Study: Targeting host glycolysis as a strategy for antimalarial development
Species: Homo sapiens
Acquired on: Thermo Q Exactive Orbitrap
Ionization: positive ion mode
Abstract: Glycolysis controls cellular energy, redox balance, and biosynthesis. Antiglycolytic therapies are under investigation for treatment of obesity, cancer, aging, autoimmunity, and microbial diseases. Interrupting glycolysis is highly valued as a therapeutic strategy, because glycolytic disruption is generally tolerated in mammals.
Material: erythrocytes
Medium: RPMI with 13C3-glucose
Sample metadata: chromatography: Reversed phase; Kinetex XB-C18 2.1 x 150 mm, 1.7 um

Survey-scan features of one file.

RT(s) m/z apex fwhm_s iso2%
2 79.022 8.7e7 3 -
6 81.018 3.9e6 8 -
9 100.076 9.1e6 3 -
11 79.022 7.3e7 3 -
13 79.022 8.0e7 7 -
13 81.018 3.9e6 9 -
14 100.076 1.0e7 5 -
15 79.024 6.5e5 12 -
15 220.118 3.0e5 5 -
19 74.061 1.2e7 14 -
19 100.076 1.0e7 12 -
19 177.164 7.5e5 10 -
20 195.174 4.0e5 10 -
22 81.018 3.5e6 7 -
23 79.022 7.4e7 8 -
24 131.118 9.6e6 25 -
27 301.141 3.3e5 3 -
28 279.159 3.6e6 3 -
29 81.018 3.5e6 8 -
30 74.061 1.0e7 7 -
31 79.019 5.6e5 5 -
32 100.076 9.4e6 5 -
32 114.067 8.1e5 46 -
33 79.024 6.0e5 7 -
38 79.022 6.9e7 14 -
38 74.061 1.0e7 10 -
38 100.076 1.0e7 16 -
38 81.018 3.5e6 8 -
39 131.118 9.1e6 6 -
44 79.019 7.8e5 4 -
46 74.061 8.7e6 5 -
46 81.018 3.2e6 3 -
46 199.988 4.7e5 30 -
46 111.021 4.4e5 29 -
46 154.990 3.0e5 39 -
49 79.022 6.6e7 8 -
51 176.972 6.9e5 39 -
51 171.993 4.6e5 30 -
51 100.511 3.6e5 29 -
51 107.951 3.6e5 24 -
